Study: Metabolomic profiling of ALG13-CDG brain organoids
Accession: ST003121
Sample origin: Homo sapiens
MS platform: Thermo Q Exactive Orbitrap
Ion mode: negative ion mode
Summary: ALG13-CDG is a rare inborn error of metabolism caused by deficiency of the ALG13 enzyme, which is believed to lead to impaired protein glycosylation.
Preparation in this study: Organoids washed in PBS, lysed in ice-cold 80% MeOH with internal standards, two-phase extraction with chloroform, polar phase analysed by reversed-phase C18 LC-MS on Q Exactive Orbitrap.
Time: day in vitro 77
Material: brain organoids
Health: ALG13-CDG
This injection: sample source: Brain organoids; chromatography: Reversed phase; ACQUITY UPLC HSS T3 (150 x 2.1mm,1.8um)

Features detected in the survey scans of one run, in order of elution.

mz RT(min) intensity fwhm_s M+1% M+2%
75.009 9.84 3.0e6 146 - -
306.093 9.85 6.1e5 19 - -
319.043 9.85 2.0e6 17 - -
78.959 9.86 7.5e6 3 - -
72.993 9.87 1.2e6 49 - -
134.047 9.87 5.6e5 49 - -
236.870 9.90 6.3e5 75 - -
160.062 9.91 8.5e6 9 7 -
78.959 9.91 7.2e6 4 - -
288.120 9.91 2.5e6 9 12 -
118.927 9.91 1.3e6 122 - -
116.035 9.91 8.5e5 14 - -
198.906 9.91 7.9e5 151 - -
242.873 9.91 7.3e5 22 - -
222.999 9.91 6.5e5 33 - -
169.062 9.91 5.6e5 179 - -
138.980 9.92 1.1e6 40 - -
121.030 9.93 4.4e6 67 - -
114.934 9.93 2.3e6 140 - -
158.893 9.93 9.6e5 44 - -
300.049 9.94 2.4e6 14 - -
240.871 9.94 1.6e6 23 - -
174.947 9.94 7.5e5 18 - -
155.002 9.95 9.6e6 69 - -
171.030 9.95 2.0e6 35 - -
216.854 9.95 8.8e5 65 - -
260.976 9.95 6.8e5 14 - -
239.871 9.95 6.2e5 21 - -
130.944 9.96 1.2e7 15 - -
201.905 9.96 8.7e5 152 - -
346.296 9.96 6.0e5 91 - -
200.904 9.97 5.2e5 131 - -
300.127 9.98 1.2e6 21 - -
206.968 9.99 1.8e6 20 - -
144.968 9.99 5.2e5 15 - -
178.973 10.00 5.3e6 23 - -
117.929 10.01 5.2e6 49 - -
185.043 10.01 3.3e6 21 - -
159.894 10.01 1.8e6 236 - -
238.870 10.01 1.1e6 22 - -
145.062 10.01 1.1e6 132 - -
156.002 10.01 5.4e5 212 - -
259.022 10.02 1.7e7 11 7 2
162.894 10.02 2.5e6 261 - -
127.001 10.02 2.4e6 161 - -
234.872 10.02 1.0e6 22 - -
237.871 10.02 1.0e6 20 - -
213.017 10.02 9.6e5 12 - -
136.041 10.02 7.9e5 307 - -
223.020 10.03 2.0e6 131 - -
202.903 10.03 9.6e5 129 - -
341.025 10.03 8.3e5 10 - -
133.992 10.04 4.0e6 3 - -
201.026 10.04 1.2e6 109 - -
289.033 10.07 8.4e6 12 8 2
133.992 10.11 7.7e6 9 3 4
174.002 10.11 1.6e6 14 - -
164.003 10.11 5.2e5 9 - -
181.947 10.12 1.8e6 15 - -
103.040 10.13 1.3e7 4 - -
124.984 10.14 4.4e6 9 - -
159.965 10.14 1.9e6 12 - -
146.966 10.15 7.2e6 9 - -
143.992 10.15 4.5e6 15 - -
188.018 10.15 1.1e6 15 - -
237.950 10.15 6.9e5 11 - -
376.209 10.15 5.7e5 9 17 -
161.914 10.16 1.1e7 12 - -
326.193 10.16 2.6e6 9 14 -
155.010 10.16 1.7e6 10 - -
111.020 10.16 1.6e6 12 - -
162.914 10.16 1.3e6 11 - -
171.987 10.19 3.7e6 15 - -
158.893 10.19 7.4e5 6 - -
159.919 10.19 5.9e5 12 - -
207.879 10.20 5.7e5 11 - -
130.051 10.21 9.3e6 4 6 -
88.041 10.24 9.9e5 12 - -
212.054 10.25 5.2e5 9 - -
130.051 10.26 1.1e7 8 - -
322.044 10.27 1.2e6 15 - -
158.893 10.30 8.4e5 4 - -
184.986 10.36 1.3e6 56 - -
73.569 10.37 1.0e6 9 - -
662.604 10.38 4.9e6 8 109 -
540.054 10.38 1.8e6 10 17 -
1004.640 10.38 5.1e5 8 74 -
711.090 10.39 1.6e6 8 49 -
993.650 10.39 1.4e6 7 81 -
760.078 10.39 1.3e6 10 24 -
73.569 10.39 6.2e5 10 - -
744.104 10.39 5.9e5 13 26 -
206.906 10.39 5.7e5 148 - -
160.893 10.40 1.8e6 237 - -
110.976 10.40 1.7e6 11 - -
130.944 10.41 1.1e7 3 - -
203.905 10.42 5.3e5 133 - -
169.012 10.43 7.4e6 13 - -
206.968 10.43 2.1e6 28 - -
213.038 10.43 1.2e6 67 - -
